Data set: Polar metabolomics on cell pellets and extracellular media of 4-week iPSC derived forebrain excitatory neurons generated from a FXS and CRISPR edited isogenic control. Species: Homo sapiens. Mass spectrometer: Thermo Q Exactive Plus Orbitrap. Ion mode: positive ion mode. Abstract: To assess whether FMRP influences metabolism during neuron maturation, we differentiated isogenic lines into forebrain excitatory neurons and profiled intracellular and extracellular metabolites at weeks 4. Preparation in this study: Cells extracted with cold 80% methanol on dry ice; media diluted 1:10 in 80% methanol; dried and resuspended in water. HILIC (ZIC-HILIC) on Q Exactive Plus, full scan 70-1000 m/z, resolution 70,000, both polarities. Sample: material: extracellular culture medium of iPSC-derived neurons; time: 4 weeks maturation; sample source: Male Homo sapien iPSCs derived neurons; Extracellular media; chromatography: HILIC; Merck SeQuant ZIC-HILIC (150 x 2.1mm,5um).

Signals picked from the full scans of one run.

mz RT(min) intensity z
85.077 6.48 2.8e5 -
330.116 6.48 2.7e5 -
119.093 6.48 2.5e5 -
141.066 6.48 1.9e5 -
106.053 6.48 1.1e5 -
149.082 6.50 2.1e5 -
228.232 6.50 1.6e5 -
251.054 6.50 1.4e5 -
193.109 6.50 1.0e5 -
352.098 6.55 2.6e5 -
354.169 6.55 1.4e5 -
116.052 6.57 3.6e5 -
116.098 6.57 2.9e5 -
406.126 6.57 2.0e5 -
194.048 6.60 2.5e5 -
253.116 6.60 2.5e5 -
236.073 6.60 2.4e5 -
216.232 6.60 2.0e5 -
483.230 6.62 4.4e5 -
79.042 6.62 4.3e5 -
231.134 6.62 3.2e5 -
139.087 6.62 2.6e5 -
499.207 6.62 2.4e5 -
155.557 6.65 3.1e5 -
201.061 6.65 1.8e5 -
445.165 6.65 1.6e5 -
79.022 6.65 1.4e5 -
327.158 6.67 4.3e5 -
97.042 6.67 1.5e5 -
142.086 6.69 3.7e5 -
434.177 6.69 3.3e5 -
260.072 6.72 4.2e5 -
178.123 6.72 3.9e5 -
363.090 6.72 3.2e5 -
252.049 6.72 2.9e5 -
220.093 6.72 1.9e5 -
188.101 6.74 4.0e5 -
204.063 6.74 1.4e5 -
271.143 6.74 1.1e5 -
95.050 6.76 3.3e5 -
365.105 6.76 3.0e5 -
456.158 6.76 2.2e5 -
170.092 6.79 1.7e5 -
261.088 6.79 1.7e5 -
168.069 6.79 1.3e5 -
164.071 6.79 1.1e5 -
277.083 6.81 1.0e5 -
83.086 6.81 7.9e4 -
140.126 6.84 1.1e5 -
176.093 6.84 1.0e5 -
103.055 6.84 8.0e4 -
151.097 6.86 1.8e5 -
148.087 6.86 1.4e5 -
175.098 6.86 1.4e5 -
153.102 6.86 1.2e5 -
255.101 6.86 1.2e5 -
164.082 6.86 9.4e4 -
600.283 6.86 7.2e4 -
236.164 6.86 6.2e4 -
187.098 6.86 5.7e4 -
382.877 6.86 5.4e4 -
150.058 6.86 5.1e4 -
248.027 6.88 1.2e5 -
123.092 6.88 1.2e5 -
135.092 6.88 9.7e4 -
185.092 6.88 9.3e4 -
219.059 6.88 7.8e4 -
215.103 6.88 4.1e4 -
113.060 6.88 3.9e4 -
200.027 6.91 1.3e5 -
150.078 6.91 5.2e4 -
183.113 6.91 4.8e4 -
97.992 6.93 1.3e5 -
205.097 6.93 1.2e5 -
279.101 6.93 1.0e5 -
343.189 6.93 7.6e4 -
119.086 6.93 7.6e4 -
207.124 6.93 6.2e4 -
333.169 6.93 5.2e4 -
249.087 6.96 9.2e4 -
165.102 6.96 8.4e4 -
187.144 6.96 6.0e4 -
78.956 6.96 4.5e4 -
174.149 6.96 4.4e4 -
166.975 6.96 4.4e4 -
234.918 6.98 9.1e4 -
226.180 6.98 5.3e4 -
238.180 6.98 4.8e4 -
102.128 7.00 4.3e5 -
145.097 7.00 2.3e5 -
102.067 7.00 1.0e5 -
162.127 7.00 1.0e5 -
212.033 7.00 8.8e4 -
120.973 7.00 8.2e4 -
154.123 7.00 6.3e4 -
215.158 7.00 6.3e4 -
146.060 7.00 6.2e4 -
274.910 7.00 5.0e4 -
168.066 7.00 4.4e4 -
169.109 7.00 4.2e4 -
144.928 7.03 3.7e5 -
146.980 7.03 2.2e5 -
152.082 7.03 2.0e5 -
148.043 7.03 1.4e5 -
179.093 7.03 1.1e5 -
177.114 7.03 1.0e5 -
180.102 7.03 9.8e4 -
186.124 7.03 9.2e4 -
181.108 7.03 8.6e4 -
156.991 7.03 8.4e4 -
183.161 7.03 8.1e4 -
224.114 7.03 8.0e4 -
168.946 7.03 7.7e4 -
150.066 7.03 7.0e4 -
125.091 7.03 6.6e4 -
172.112 7.03 6.4e4 -
216.124 7.03 5.7e4 -
204.124 7.03 4.9e4 -
296.052 7.03 4.8e4 -
192.138 7.03 4.1e4 -
173.082 7.03 4.1e4 -
139.018 7.05 4.5e5 -
172.097 7.05 4.0e5 -
102.092 7.05 3.7e5 -
163.110 7.05 3.6e5 -
148.097 7.05 2.7e5 -
137.082 7.05 2.5e5 -
123.067 7.05 1.7e5 -
186.113 7.05 1.3e5 -
186.944 7.05 1.2e5 -
103.039 7.05 1.2e5 -
168.113 7.05 1.1e5 -
340.259 7.05 8.6e4 -
284.048 7.05 6.4e4 -
140.959 7.05 6.3e4 -
316.046 7.05 6.2e4 -
436.342 7.05 5.8e4 -
228.171 7.05 5.2e4 -
322.910 7.05 4.9e4 -
185.129 7.05 4.4e4 -
87.045 7.05 4.1e4 -
280.169 7.05 3.8e4 -
89.108 7.07 3.0e5 -
101.108 7.07 2.4e5 -
173.092 7.07 1.4e5 -
262.066 7.07 9.4e4 -
165.068 7.07 7.7e4 -
180.113 7.07 7.1e4 -
286.310 7.07 5.5e4 -
136.950 7.07 5.1e4 -
196.108 7.07 5.0e4 -
211.108 7.07 4.6e4 -
146.118 7.10 1.7e5 -
125.038 7.10 1.4e5 -
124.041 7.10 1.2e5 -
213.123 7.10 1.1e5 -
122.007 7.10 1.0e5 -
137.984 7.10 7.9e4 -
315.049 7.10 6.5e4 -
161.082 7.10 6.4e4 -
186.149 7.10 6.1e4 -
241.180 7.10 3.9e4 -
163.033 7.10 3.6e4 -
416.373 7.12 1.8e5 -
129.139 7.12 1.1e5 -
161.096 7.12 8.8e4 -
154.990 7.12 6.1e4 -
290.269 7.12 4.3e4 -
188.035 7.15 1.5e5 -
147.022 7.15 7.4e4 -
234.149 7.15 5.1e4 -
220.119 7.15 4.6e4 -
171.077 7.15 4.4e4 -
82.066 7.17 9.2e4 -
368.425 7.17 6.5e4 -
244.129 7.17 5.7e4 -
200.238 7.17 4.9e4 -
179.118 7.17 3.9e4 -
164.082 7.19 9.8e4 -
210.018 7.19 9.6e4 -
187.108 7.19 8.2e4 -
178.108 7.19 8.0e4 -
141.051 7.19 5.8e4 -
200.128 7.19 3.7e4 -
164.107 7.19 3.7e4 -
158.118 7.22 9.7e4 -
149.027 7.22 9.5e4 -
184.030 7.22 6.9e4 -
104.037 7.22 5.7e4 -
326.091 7.22 4.8e4 -
144.077 7.22 4.5e4 -
284.197 7.24 2.4e5 -
339.264 7.24 8.9e4 -
95.086 7.24 7.0e4 -
220.064 7.24 6.7e4 -
101.035 7.24 6.4e4 -
89.055 7.24 5.6e4 -
247.129 7.24 5.3e4 -
126.078 7.24 5.2e4 -
155.107 7.24 5.1e4 -
120.102 7.24 4.9e4 -
231.134 7.24 4.3e4 -
135.081 7.24 4.0e4 -
154.073 7.24 3.8e4 -
236.149 7.24 3.3e4 -
220.133 7.27 1.3e5 -
234.185 7.27 6.8e4 -
197.129 7.27 6.2e4 -
277.083 7.27 5.3e4 -
203.184 7.27 4.3e4 -
217.894 7.27 4.2e4 -
166.123 7.27 4.1e4 -
182.118 7.27 4.1e4 -
232.170 7.27 3.8e4 -
279.101 7.27 3.5e4 -
259.093 7.29 1.6e5 -
292.036 7.29 1.1e5 -
127.050 7.29 9.1e4 -
116.068 7.29 6.1e4 -
309.227 7.29 4.7e4 -
71.061 7.29 4.6e4 -
163.087 7.29 4.5e4 -
142.142 7.29 3.9e4 -
80.948 7.32 3.8e5 -
316.100 7.32 8.8e4 -
186.160 7.32 7.9e4 -
235.093 7.32 7.1e4 -
189.114 7.32 6.9e4 -
192.102 7.32 5.2e4 -
179.126 7.32 4.3e4 -
87.045 7.32 4.0e4 -
183.149 7.32 3.7e4 -
198.011 7.34 2.1e5 -
182.033 7.34 1.4e5 -
212.087 7.34 1.4e5 -
711.070 7.34 1.1e5 -
383.218 7.34 7.1e4 -
164.930 7.34 5.3e4 -
112.059 7.34 4.2e4 -
239.139 7.36 3.7e5 1
156.984 7.36 1.4e5 -
200.008 7.36 7.6e4 -
444.057 7.36 7.2e4 -
501.054 7.36 6.4e4 -
180.138 7.36 6.2e4 -
194.010 7.36 6.2e4 -
204.088 7.36 5.6e4 -
196.007 7.36 5.5e4 -
222.098 7.36 5.4e4 -
184.133 7.36 4.7e4 -
103.055 7.36 3.8e4 -
215.897 7.36 3.1e4 -
276.108 7.39 4.5e5 1
248.113 7.39 1.6e5 -
713.068 7.39 1.5e5 -
338.050 7.39 1.3e5 -
340.047 7.39 9.1e4 -
165.077 7.39 8.8e4 -
147.065 7.39 8.0e4 -
388.181 7.39 7.4e4 -
497.060 7.39 7.2e4 -
717.060 7.39 6.9e4 -
499.057 7.39 6.3e4 -
336.053 7.39 6.1e4 -
709.072 7.39 5.4e4 -
228.123 7.39 4.8e4 -
256.821 7.39 4.5e4 -
175.090 7.39 4.4e4 -
158.981 7.39 3.9e4 -
304.087 7.41 1.7e5 -
213.094 7.41 1.5e5 -
287.060 7.41 1.3e5 -
715.064 7.41 1.3e5 -
282.118 7.41 1.0e5 -
96.922 7.41 9.6e4 -
129.055 7.41 9.4e4 -
446.054 7.41 8.2e4 -
111.044 7.41 7.1e4 -
230.102 7.41 6.4e4 -
313.176 7.41 6.4e4 -
121.084 7.41 6.3e4 -
130.050 7.41 6.2e4 -
177.044 7.41 6.1e4 -
140.071 7.41 5.8e4 -
285.047 7.41 5.6e4 -
138.907 7.41 5.3e4 -
113.060 7.41 4.5e4 -
189.123 7.41 4.2e4 -
76.040 7.41 3.5e4 -
309.042 7.44 2.3e5 -
332.118 7.44 1.4e5 -
241.155 7.44 1.2e5 -
381.129 7.44 8.8e4 -
162.076 7.44 7.7e4 -
159.157 7.44 6.7e4 -
83.050 7.44 6.6e4 -
134.081 7.44 6.0e4 -
179.041 7.44 5.8e4 -
663.453 7.44 5.2e4 -
212.128 7.44 4.9e4 -
239.128 7.44 4.5e4 -
94.046 7.44 4.1e4 -
113.046 7.44 3.7e4 -
82.946 7.46 1.7e5 -
241.032 7.46 1.3e5 -
418.209 7.46 1.3e5 -
115.051 7.46 7.2e4 -
403.132 7.46 6.2e4 -
365.207 7.46 5.8e4 -
97.085 7.46 5.6e4 -
282.059 7.46 5.3e4 -
286.238 7.46 4.4e4 -
226.108 7.46 4.0e4 -
298.991 7.48 1.6e5 -
300.988 7.48 1.0e5 -
331.024 7.48 8.8e4 -
322.067 7.48 7.9e4 -
381.150 7.48 6.8e4 -
243.030 7.48 6.5e4 -
121.975 7.48 6.2e4 -
322.970 7.48 5.6e4 -
168.066 7.48 4.8e4 -
212.165 7.48 3.9e4 -
197.092 7.48 3.6e4 -
320.973 7.51 1.4e5 -
118.075 7.51 4.8e4 -
229.118 7.51 4.8e4 -
200.165 7.51 4.2e4 -
284.197 7.53 2.1e5 1
326.280 7.53 4.5e4 -
309.227 7.53 4.3e4 -
144.077 7.53 4.3e4 -
220.119 7.53 4.2e4 -
428.275 7.56 1.8e5 -
153.066 7.56 6.7e4 -
128.090 7.56 3.5e4 -
246.082 7.58 9.8e4 -
180.045 7.58 5.8e4 -
112.059 7.58 4.4e4 -
141.051 7.58 4.2e4 -
144.928 7.60 1.6e5 -
347.094 7.60 1.5e5 -
122.007 7.60 5.4e4 -
198.149 7.60 4.9e4 -
135.117 7.60 3.9e4 -
247.140 7.63 1.1e5 -
99.067 7.63 8.0e4 -
238.180 7.63 4.0e4 -
89.108 7.65 2.6e5 -
405.200 7.65 8.2e4 -
204.124 7.65 5.3e4 -
113.083 7.65 4.5e4 -
195.113 7.65 4.3e4 -
216.123 7.65 4.1e4 -
156.113 7.65 3.9e4 -
446.110 7.68 2.2e5 -
180.003 7.68 2.0e5 -
142.134 7.68 1.8e5 -
321.044 7.68 8.0e4 -
280.169 7.68 7.3e4 -
186.197 7.68 5.5e4 -
147.055 7.68 5.4e4 -
429.279 7.68 5.0e4 -
185.165 7.68 3.9e4 -
424.115 7.70 3.7e5 -
455.186 7.70 3.4e5 -
283.075 7.70 3.4e5 -
268.177 7.70 9.7e4 -
133.097 7.70 9.7e4 -
167.082 7.70 8.3e4 -
270.148 7.70 5.8e4 -
225.196 7.70 4.7e4 -
194.085 7.72 4.2e5 -
230.045 7.72 3.5e5 -
402.133 7.72 3.1e5 1
299.053 7.72 2.3e5 -
261.087 7.72 2.2e5 -
252.144 7.72 2.2e5 -
445.165 7.72 2.0e5 -
433.203 7.72 1.7e5 -
353.122 7.72 1.4e5 -
175.119 7.72 1.4e5 -
155.118 7.72 1.0e5 -
364.121 7.72 1.0e5 -
101.116 7.72 9.8e4 -
274.071 7.72 9.3e4 -
72.045 7.72 9.2e4 -
76.040 7.72 7.2e4 -
266.080 7.72 6.6e4 -
203.053 7.72 6.5e4 -
207.124 7.72 6.0e4 -
98.061 7.75 4.3e5 -
341.174 7.75 3.7e5 -
260.072 7.75 3.7e5 -
213.091 7.75 2.5e5 -
124.079 7.75 2.1e5 -
190.108 7.75 1.9e5 -
233.036 7.75 1.8e5 -
396.129 7.75 1.7e5 -
235.072 7.75 1.6e5 -
